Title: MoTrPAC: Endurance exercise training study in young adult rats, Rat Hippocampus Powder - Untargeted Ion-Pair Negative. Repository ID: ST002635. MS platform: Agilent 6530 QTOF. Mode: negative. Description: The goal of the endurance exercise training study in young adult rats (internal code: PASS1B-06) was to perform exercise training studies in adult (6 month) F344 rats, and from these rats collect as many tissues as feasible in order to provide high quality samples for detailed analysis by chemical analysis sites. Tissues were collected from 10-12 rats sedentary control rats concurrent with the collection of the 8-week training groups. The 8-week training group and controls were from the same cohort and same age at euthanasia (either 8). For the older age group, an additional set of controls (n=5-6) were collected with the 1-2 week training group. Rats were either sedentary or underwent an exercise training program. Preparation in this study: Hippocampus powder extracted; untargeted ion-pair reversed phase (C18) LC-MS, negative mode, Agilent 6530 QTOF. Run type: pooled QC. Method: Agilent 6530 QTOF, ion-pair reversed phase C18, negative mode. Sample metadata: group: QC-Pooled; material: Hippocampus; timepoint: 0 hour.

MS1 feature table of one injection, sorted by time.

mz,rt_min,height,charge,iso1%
785.085,6.94,2.7e3,1,46
957.098,6.94,2.6e3,-,-
300.049,6.94,2.4e3,-,-
875.089,6.94,2.2e3,-,-
1070.180,6.94,1.8e3,-,-
732.022,6.94,1.8e3,-,-
1190.161,6.94,1.6e3,-,-
935.111,6.94,1.3e3,-,-
667.129,6.94,1.2e3,-,-
1097.113,6.94,1.2e3,-,-
1134.119,6.94,1.1e3,1,91
806.055,6.94,1.1e3,-,-
803.054,6.94,1.1e3,-,-
719.955,6.94,1.1e3,-,-
801.127,6.94,1.1e3,-,-
585.983,6.94,9.7e2,-,-
897.076,6.96,3.8e3,1,36
568.010,6.96,3.7e3,-,-
552.044,6.96,3.5e3,-,-
456.019,6.96,3.0e3,-,-
634.046,6.96,2.2e3,-,-
629.115,6.96,2.1e3,-,-
448.113,6.96,1.8e3,-,-
701.988,6.96,1.8e3,-,-
979.083,6.96,1.5e3,-,-
1190.141,6.96,1.4e3,1,59
740.024,6.96,1.4e3,-,-
1009.061,6.96,1.3e3,-,-
995.050,6.96,1.3e3,-,-
861.077,6.96,1.2e3,-,-
463.037,6.96,1.2e3,-,-
1055.071,6.96,1.1e3,-,-
693.058,6.96,1.0e3,-,-
937.034,6.96,1.0e3,-,-
997.056,6.96,9.8e2,-,-
446.096,6.97,3.7e3,-,-
1031.991,6.97,3.5e3,-,-
746.040,6.97,2.7e3,-,-
919.058,6.97,2.6e3,-,-
316.098,6.97,2.3e3,-,-
680.000,6.97,2.2e3,-,-
1031.052,6.97,1.9e3,-,-
628.032,6.97,1.8e3,-,-
416.975,6.97,1.7e3,-,-
1091.075,6.97,1.7e3,-,-
360.087,6.97,1.7e3,-,-
1069.085,6.97,1.6e3,-,-
484.912,6.97,1.5e3,-,-
244.961,6.97,1.5e3,-,-
880.018,6.97,1.3e3,-,-
222.979,6.97,1.3e3,-,-
889.072,6.97,1.2e3,-,-
807.061,6.97,1.1e3,-,-
805.053,6.97,1.0e3,-,-
731.118,6.97,9.7e2,-,-
686.019,6.99,4.6e3,1,20
867.092,6.99,3.7e3,1,53
589.992,6.99,2.7e3,-,-
1015.087,6.99,2.5e3,1,47
819.994,6.99,2.1e3,-,-
1075.111,6.99,2.0e3,-,-
791.098,6.99,1.7e3,1,49
753.181,6.99,1.7e3,-,-
813.978,6.99,1.5e3,-,-
1149.064,6.99,1.5e3,-,-
560.010,6.99,1.4e3,-,-
933.936,6.99,1.4e3,-,-
799.961,6.99,1.3e3,-,-
490.929,6.99,1.3e3,-,-
887.145,6.99,1.3e3,-,-
1135.040,6.99,1.3e3,-,-
420.069,6.99,1.2e3,-,-
866.001,6.99,1.2e3,-,-
762.006,6.99,1.1e3,-,-
401.025,6.99,1.1e3,-,-
1143.044,6.99,1.1e3,-,-
1129.025,6.99,1.0e3,-,-
939.026,6.99,9.6e2,-,-
865.162,7.01,2.3e3,-,-
1001.070,7.01,2.2e3,-,-
672.002,7.01,2.2e3,-,-
178.886,7.01,1.8e3,-,-
1037.072,7.01,1.8e3,-,-
708.004,7.01,1.8e3,-,-
873.998,7.01,1.5e3,-,-
378.934,7.01,1.4e3,-,-
835.961,7.01,1.2e3,-,-
752.091,7.01,1.1e3,-,-
940.033,7.01,1.0e3,1,87
1171.059,7.01,9.9e2,-,-
596.902,7.01,9.7e2,-,-
558.078,7.02,4.7e3,1,19
446.099,7.02,2.8e3,-,-
110.986,7.02,2.6e3,-,-
538.026,7.02,2.3e3,-,-
804.053,7.02,1.5e3,-,-
805.981,7.02,1.5e3,-,-
1017.039,7.02,1.4e3,-,-
692.056,7.02,1.3e3,-,-
917.974,7.02,1.2e3,-,-
